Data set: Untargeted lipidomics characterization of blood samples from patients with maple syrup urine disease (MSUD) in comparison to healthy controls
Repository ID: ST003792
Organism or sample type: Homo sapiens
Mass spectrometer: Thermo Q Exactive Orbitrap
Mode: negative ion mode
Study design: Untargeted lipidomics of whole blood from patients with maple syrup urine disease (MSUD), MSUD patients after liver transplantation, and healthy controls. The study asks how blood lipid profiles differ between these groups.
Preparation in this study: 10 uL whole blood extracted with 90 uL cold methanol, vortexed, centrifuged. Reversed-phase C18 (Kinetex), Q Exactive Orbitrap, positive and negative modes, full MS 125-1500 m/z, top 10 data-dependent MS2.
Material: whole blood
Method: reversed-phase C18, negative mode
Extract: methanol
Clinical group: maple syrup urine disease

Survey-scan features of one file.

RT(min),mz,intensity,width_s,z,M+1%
2.75,741.4905,2.8e4,8,-,-
2.76,1127.0749,2.1e5,3,1,32
2.76,635.0734,1.6e5,3,-,-
2.76,802.5257,1.1e5,5,1,53
2.76,1155.0698,1.0e5,4,1,32
2.76,323.2954,6.0e4,6,-,-
2.76,465.4311,5.5e4,4,-,-
2.76,805.4884,5.0e4,3,-,-
2.76,804.4814,4.5e4,3,-,-
2.76,255.2217,3.9e4,17,-,-
2.76,1158.0436,3.5e4,4,-,-
2.76,593.4790,1.8e4,4,-,-
2.77,1167.7007,1.8e5,3,1,77
2.77,633.4375,1.2e5,3,1,54
2.77,361.3114,3.4e4,2,-,-
2.77,766.5036,2.3e4,7,-,-
2.77,924.5973,2.2e4,4,-,-
2.77,245.1392,2.1e4,14,-,-
2.77,289.1292,1.9e4,10,-,-
2.79,774.5292,1.4e5,6,1,47
2.79,899.6500,1.2e5,3,1,64
2.79,876.4799,8.2e4,3,1,67
2.79,779.5064,8.0e4,9,-,-
2.79,915.5015,5.7e4,4,1,40
2.79,591.4032,5.5e4,3,-,-
2.79,787.9258,5.4e4,3,-,-
2.79,157.0495,3.5e4,24,-,-
2.79,143.0337,1.9e4,11,-,-
2.79,243.0873,1.7e4,8,-,-
2.80,165.0398,1.5e5,3,-,-
2.80,826.5603,8.3e4,12,-,-
2.80,555.4631,6.0e4,4,-,-
2.80,149.0083,5.9e4,4,-,-
2.80,1188.0918,5.8e4,4,-,-
2.80,1125.0964,5.6e4,4,-,-
2.80,620.4529,5.0e4,5,-,-
2.80,903.6167,4.1e4,7,1,60
2.81,728.4875,1.3e5,7,1,53
2.81,494.2546,1.3e5,4,2,46
2.81,859.5898,1.1e5,6,-,-
2.81,900.5972,9.5e4,11,1,49
2.81,631.4808,6.1e4,2,-,-
2.81,905.5193,5.6e4,3,-,-
2.81,481.3018,4.5e4,18,-,-
2.81,229.1442,3.2e4,30,-,-
2.81,287.1138,2.8e4,18,-,-
2.81,828.5740,2.5e4,6,-,-
2.81,165.0182,2.2e4,12,-,-
2.81,724.4933,2.2e4,5,-,-
2.81,131.0335,1.7e4,5,-,-
2.82,780.4822,1.6e5,4,-,-
2.82,391.3059,1.3e5,19,1,41
2.82,824.5447,1.2e5,15,-,-
2.82,617.4189,9.4e4,3,1,36
2.82,987.4979,8.2e4,4,1,38
2.82,804.5167,6.8e4,7,1,39
2.82,852.4789,6.7e4,3,1,49
2.82,437.3635,5.1e4,3,-,-
2.82,201.1125,4.1e4,49,-,-
2.82,331.1400,2.3e4,15,-,-
2.83,730.5033,2.1e5,12,-,-
2.83,781.4864,2.0e5,3,-,-
2.83,621.4368,1.5e5,3,-,-
2.83,941.5167,1.2e5,4,1,58
2.83,902.6120,1.1e5,5,-,-
2.83,752.4872,1.1e5,3,1,52
2.83,770.5345,6.5e4,3,-,-
2.83,387.3270,6.1e4,3,-,-
2.83,717.4504,2.1e4,3,-,-
2.83,509.3334,2.1e4,7,-,-
2.84,495.2622,1.7e5,5,2,63
2.84,824.5083,1.7e5,3,1,48
2.84,431.1393,1.5e5,3,-,-
2.84,641.5917,1.5e5,3,1,47
2.84,1185.1175,7.1e4,4,-,-
2.84,657.4967,6.4e4,3,-,-
2.84,882.5857,5.5e4,9,1,39
2.84,331.2848,2.7e4,14,-,-
2.84,236.9920,2.3e4,13,-,-
2.84,672.1884,2.1e4,11,-,-
2.84,331.1763,1.9e4,9,-,-
2.84,343.2126,1.9e4,4,-,-
2.84,202.0288,1.7e4,5,-,-
2.85,650.4771,9.9e4,3,-,-
2.85,393.2988,9.5e4,3,-,-
2.85,1177.7205,5.8e4,3,-,-
2.85,848.5084,5.8e4,3,-,-
2.85,714.5083,5.4e4,4,-,-
2.85,667.4345,5.4e4,3,-,-
2.85,443.2473,5.2e4,3,-,-
2.85,929.6966,4.8e4,6,1,60
2.85,827.5639,3.4e4,12,-,-
2.85,146.9647,2.7e4,3,-,-
2.85,349.3111,2.6e4,8,-,-
2.86,643.4350,1.8e5,3,1,40
2.86,396.3481,1.3e5,3,-,-
2.86,330.2918,1.3e5,18,-,-
2.86,907.5347,1.2e5,4,1,54
2.86,201.0760,6.6e4,39,-,-
2.86,805.4398,6.2e4,3,-,-
2.86,197.1176,2.2e4,6,-,-
2.86,185.1109,1.9e4,10,-,-
2.87,483.7632,2.0e5,5,2,31
2.87,707.5354,1.6e5,3,-,-
2.87,808.5489,8.7e4,5,1,51
2.87,742.5033,6.7e4,11,-,-
2.87,968.5315,4.6e4,8,-,-
2.88,559.4736,1.6e5,9,1,37
2.88,376.2970,9.2e4,17,-,-
2.88,495.3027,3.4e4,3,-,-
2.88,267.1715,2.3e4,16,-,-
2.88,299.1865,1.8e4,4,-,-
2.90,732.5161,1.8e5,3,1,48
2.90,915.5222,9.9e4,3,1,65
2.90,505.3326,8.9e4,4,1,33
2.90,738.5082,8.1e4,5,1,50
2.90,616.4712,7.4e4,3,-,-
2.90,736.4929,5.7e4,4,-,-
2.90,757.5507,5.1e4,4,-,-
2.90,1153.0908,3.8e4,7,-,-
2.90,248.0798,2.6e4,9,-,-
2.90,191.1068,1.8e4,5,-,-
2.90,398.3358,1.8e4,4,-,-
2.91,134.8933,1.8e5,11,-,-
2.91,749.5452,1.3e5,3,1,45
2.91,731.5061,9.4e4,6,-,-
2.91,136.8903,6.0e4,10,-,-
2.91,759.5367,5.5e4,8,-,-
2.91,614.3584,4.9e4,15,-,-
2.91,683.5095,4.1e4,6,-,-
2.91,433.3323,3.9e4,3,-,-
2.91,943.5330,2.5e4,4,-,-
2.91,287.1500,2.4e4,19,-,-
2.91,522.3221,2.3e4,5,-,-
2.91,323.1687,1.9e4,3,-,-
2.92,745.5506,2.0e5,3,1,39
2.92,363.3269,1.9e5,2,1,27
2.92,861.5013,1.1e5,2,-,-
2.92,471.2618,1.1e5,6,2,47
2.92,651.4480,9.5e4,3,-,-
2.92,351.3268,9.0e4,6,1,34
2.92,765.5266,6.9e4,8,-,-
2.92,796.4341,6.8e4,2,-,-
2.92,417.3398,4.9e4,19,-,-
2.92,1324.6518,4.5e4,2,-,-
2.92,941.5350,3.9e4,2,-,-
2.92,451.2915,3.5e4,8,-,-
2.92,891.5062,3.4e4,2,-,-
2.92,403.0004,3.3e4,6,-,-
2.92,315.1814,2.6e4,20,-,-
2.93,619.4344,1.4e5,3,1,35
2.93,769.5027,7.8e4,2,-,-
2.93,657.4500,7.2e4,2,-,-
2.93,496.2700,7.1e4,5,-,-
2.93,666.4724,7.0e4,2,-,-
2.93,709.5275,5.8e4,3,1,60
2.93,658.4462,5.7e4,2,-,-
2.93,908.4389,5.6e4,3,1,53
2.93,307.1942,3.4e4,13,-,-
2.93,481.4263,3.1e4,2,-,-
2.93,353.2155,2.7e4,4,-,-
2.93,159.9379,2.2e4,6,-,-
2.94,1179.7372,2.2e5,3,1,58
2.94,775.5613,1.8e5,4,1,48
2.94,519.3903,1.6e5,16,1,39
2.94,790.5032,9.7e4,3,1,60
2.94,821.5166,9.4e4,5,-,-
2.94,168.9883,6.7e4,67,-,-
2.94,1039.5447,6.2e4,2,2,76
2.94,509.3618,5.4e4,13,1,42
2.94,716.5225,5.2e4,4,-,-
2.94,912.4973,4.0e4,2,-,-
2.94,924.4536,3.8e4,3,-,-
2.94,615.3599,2.5e4,6,-,-
2.94,135.8933,2.2e4,8,-,-
2.94,329.1606,2.1e4,6,-,-
2.94,343.2125,2.1e4,3,-,-
2.94,820.5122,1.1e5,2,-,-
2.94,1126.0534,8.6e4,2,-,-
2.94,846.4695,4.9e4,3,-,-
2.94,150.0007,4.0e4,35,-,-
2.94,477.3582,3.8e4,2,-,-
2.94,890.5055,3.7e4,3,-,-
2.94,403.3247,3.7e4,12,-,-
2.94,611.4527,3.3e4,5,-,-
2.94,243.1598,2.8e4,5,-,-
2.94,240.0586,2.8e4,4,-,-
2.94,131.0699,2.2e4,5,-,-
2.95,984.6355,6.2e4,5,1,66
2.95,536.3808,5.9e4,13,1,54
2.95,199.0968,4.3e4,45,-,-
2.95,212.1286,3.5e4,16,-,-
2.96,709.5039,1.8e5,3,-,-
2.96,1483.0495,1.6e5,2,-,-
2.96,792.5175,1.6e5,4,1,53
2.96,766.5031,1.1e5,4,1,58
2.96,771.5199,1.0e5,4,-,-
2.96,507.4782,9.9e4,3,-,-
2.96,739.5839,9.8e4,3,-,-
2.96,806.5338,8.7e4,10,-,-
2.96,305.0231,8.4e4,12,-,-
2.96,223.0197,5.0e4,41,-,-
2.96,366.2209,4.1e4,25,-,-
2.96,271.1186,3.8e4,19,-,-
2.96,255.2467,3.4e4,2,-,-
2.96,301.1658,2.9e4,20,-,-
2.96,681.4950,2.8e4,4,-,-
2.96,298.2469,2.2e4,15,-,-
2.97,772.5176,1.5e5,3,-,-
2.97,883.6531,1.0e5,3,-,-
2.97,450.2966,8.3e4,15,-,-
2.97,768.5195,7.9e4,3,-,-
2.97,742.5388,7.7e4,3,-,-
2.97,677.4531,4.2e4,3,-,-
2.97,257.1391,3.5e4,32,-,-
2.97,255.1238,3.0e4,5,-,-
2.97,211.0970,2.7e4,21,-,-
2.97,172.1050,2.6e4,25,-,-
2.97,315.1449,2.6e4,16,-,-
2.97,139.0056,2.4e4,14,-,-
2.99,841.5689,2.1e5,3,-,-
2.99,745.4790,1.2e5,5,-,-
2.99,758.4615,1.1e5,4,-,-
2.99,561.4885,9.5e4,10,-,-
2.99,818.5293,4.4e4,3,-,-
2.99,327.2542,3.4e4,17,-,-
2.99,221.1210,2.3e4,20,-,-
3.00,208.6343,1.1e5,3,-,-
3.00,873.5462,8.4e4,5,-,-
3.00,257.1756,6.4e4,55,-,-
3.01,985.4762,1.9e5,3,-,-
3.01,659.4671,8.7e4,3,-,-
3.01,987.4832,8.3e4,3,-,-
3.01,958.5169,7.1e4,6,-,-
3.02,596.4714,1.9e5,3,1,35
3.02,848.5413,1.8e5,8,1,79
3.02,928.4673,1.6e5,3,-,-
3.02,892.5171,1.4e5,4,1,70
3.02,744.5166,1.1e5,3,-,-
3.02,625.4693,6.4e4,5,-,-
3.02,341.2059,4.0e4,11,-,-
3.04,848.4867,1.3e5,3,1,67
3.04,309.1742,7.3e4,12,-,-
3.04,353.2001,6.5e4,6,-,-
3.04,908.5007,5.6e4,3,-,-
3.04,703.4723,5.2e4,5,-,-
3.04,207.0114,4.2e4,6,-,-
3.04,183.0114,4.1e4,13,-,-
3.04,291.1998,3.6e4,5,-,-
3.05,926.4711,1.9e5,5,-,-
3.05,785.5814,1.7e5,5,-,-
3.05,936.4654,8.6e4,5,-,-
3.05,952.4786,7.1e4,5,-,-
3.05,770.5331,6.8e4,6,-,-
3.05,209.1380,6.7e4,6,-,-
3.05,211.1333,5.1e4,62,-,-
3.05,437.2902,3.6e4,10,-,-
3.06,681.4855,1.8e5,5,-,-
3.06,685.4812,1.3e5,3,-,-
3.06,365.1639,9.6e4,12,-,-
3.06,535.3583,7.8e4,4,-,-
3.06,266.1512,4.8e4,13,-,-
3.06,241.1805,4.0e4,6,-,-
3.06,277.2171,3.7e4,6,-,-
3.07,639.4847,7.0e4,6,-,-
3.07,536.4080,4.2e4,16,-,-
3.07,203.1371,4.2e4,5,-,-
3.09,391.3581,1.7e5,4,-,-
3.09,329.2881,4.3e4,6,-,-
3.09,379.3580,3.4e4,5,-,-
3.11,209.6422,6.8e4,4,-,-
3.11,152.9946,5.8e4,8,-,-
3.12,749.5115,2.0e5,7,-,-
3.12,259.1186,3.0e4,6,-,-
3.14,515.3892,1.4e5,7,-,-
3.16,236.9708,1.8e5,6,-,-
3.16,203.0222,1.3e5,5,-,-
3.16,810.5669,1.3e5,8,-,-
3.16,157.0858,1.2e5,6,-,-
3.18,844.5127,1.7e5,4,-,-
3.18,735.5355,1.4e5,6,-,-
3.18,327.1801,1.3e5,9,-,-
3.18,533.3517,1.2e5,20,1,50
3.18,327.2328,1.2e5,13,-,-
3.18,207.0113,8.8e4,15,-,-
3.18,299.1492,7.2e4,14,-,-
3.18,231.0871,5.3e4,7,-,-
3.20,667.5151,1.8e5,6,-,-
3.20,393.3739,1.7e5,6,-,-
3.20,425.1853,6.7e4,25,-,-
3.20,185.0808,5.2e4,8,-,-
3.24,876.6143,2.0e5,6,-,-
3.24,306.2003,9.1e4,15,-,-
3.24,228.2044,5.8e4,9,-,-
3.26,1490.0539,1.9e5,5,-,-
3.26,681.5303,1.4e5,6,-,-
3.28,788.5499,2.0e5,9,-,-
3.28,726.5794,1.8e5,6,1,61
3.28,304.2362,6.9e4,18,-,-
3.28,203.0917,5.1e4,8,-,-
3.30,918.6227,1.8e5,6,-,-
3.30,221.0661,4.7e4,6,-,-
3.32,829.6466,1.9e5,5,-,-
3.32,728.5948,1.3e5,6,-,-
3.32,519.3904,1.1e5,18,-,-
3.34,403.2641,6.1e4,15,-,-
3.39,461.3487,9.3e4,27,-,-
3.41,758.5689,1.5e5,6,-,-
3.41,699.4787,1.3e5,14,-,-
3.41,341.1956,6.8e4,11,-,-
3.41,285.2707,5.7e4,11,-,-
3.45,1076.7868,2.1e5,5,-,-
3.45,961.7386,1.5e5,9,-,-
3.45,639.5761,1.3e5,5,-,-
3.45,746.5128,6.0e4,15,-,-
3.47,792.5892,1.9e5,6,1,46
3.49,972.7345,1.5e5,6,-,-
3.51,928.8716,2.0e5,4,-,-
3.51,1015.7181,1.7e5,6,-,-
3.51,973.6656,1.1e5,7,-,-
3.51,1097.9565,7.9e4,8,-,-
3.53,919.7255,1.7e5,5,-,-
3.53,971.6807,1.6e5,5,-,-
3.53,1069.9247,1.3e5,7,-,-
3.53,1125.8624,1.2e5,9,1,78
3.53,981.7261,7.8e4,7,-,-
3.53,375.2938,6.8e4,30,-,-
3.53,843.5945,5.4e4,27,-,-
3.55,750.6610,2.0e5,4,1,50
3.55,638.6096,2.0e5,4,-,-
3.55,946.7412,1.6e5,4,-,-
3.55,1139.8765,1.5e5,7,1,60
3.55,792.6712,1.1e5,7,-,-
3.55,1153.8925,1.0e5,10,1,83
3.55,365.1643,1.0e5,59,-,-
3.55,737.4710,9.5e4,11,-,-
3.55,669.6212,9.2e4,7,-,-
3.55,520.3516,5.4e4,17,-,-
3.57,938.7207,2.1e5,7,1,71
3.57,762.6603,1.7e5,5,-,-
3.57,864.6850,1.0e5,5,-,-
3.57,969.7297,9.6e4,4,-,-
3.57,1016.7216,8.1e4,7,-,-
3.57,847.6273,8.1e4,5,-,-
3.57,776.6397,7.4e4,5,-,-
3.58,964.7361,1.8e5,4,1,54
3.58,836.6528,1.6e5,5,1,58
3.58,921.7397,1.6e5,4,-,-
3.58,868.6074,8.1e4,13,-,-
3.58,425.1856,7.7e4,56,-,-
3.60,940.7354,1.5e5,5,-,-
3.60,973.7673,1.5e5,5,-,-
3.60,606.4483,1.2e5,16,-,-
3.62,790.6534,2.0e5,5,1,48
3.62,974.8225,2.0e5,3,-,-
3.62,988.8369,1.6e5,5,1,62
3.62,932.9011,1.5e5,5,-,-
3.62,762.6222,1.3e5,5,-,-
3.62,778.6921,1.1e5,5,-,-
3.62,738.4730,6.0e4,9,-,-
3.62,536.4067,3.3e4,9,-,-
3.64,699.6261,1.6e5,4,-,-
3.64,662.6457,1.4e5,3,-,-
3.64,953.7454,6.3e4,4,-,-
3.64,788.5481,4.5e4,17,-,-
3.66,905.7517,1.6e5,5,-,-
3.66,706.6718,1.4e5,3,-,-
3.66,908.6842,1.4e5,2,-,-
3.66,935.7040,1.3e5,3,-,-
3.66,942.7534,1.0e5,4,-,-
3.66,765.5279,6.0e4,24,-,-
3.66,841.5795,4.8e4,29,-,-
3.67,957.7763,1.4e5,3,-,-
3.67,907.7159,9.5e4,9,-,-
3.67,762.6980,6.9e4,3,-,-
3.67,985.7667,6.6e4,3,-,-
3.67,702.5436,3.6e4,4,-,-
3.68,930.7493,1.3e5,5,-,-
3.68,704.5695,8.6e4,9,1,54
3.68,507.5150,8.4e4,3,-,-
3.68,955.7615,7.9e4,5,-,-
3.68,869.6125,4.1e4,9,-,-
3.68,224.0276,2.7e4,4,-,-
3.69,933.7766,2.1e5,2,1,56
3.69,847.6453,1.5e5,14,-,-
3.69,874.6672,9.5e4,11,1,63
3.69,136.8904,7.0e4,11,-,-
3.69,687.5796,4.9e4,8,-,-
3.69,909.7324,4.9e4,4,-,-
3.69,834.5297,4.8e4,20,-,-
3.69,673.5640,4.5e4,4,-,-
3.69,741.5275,4.0e4,23,-,-
3.69,423.4212,3.5e4,10,-,-
3.69,461.3335,3.4e4,10,-,-
3.70,750.6989,8.8e4,2,-,-
3.70,959.7928,7.7e4,3,-,-
3.70,481.4266,4.6e4,62,-,-
3.70,667.5162,3.5e4,5,-,-
3.70,821.6361,3.3e4,8,-,-
3.71,677.5518,1.4e5,7,1,55
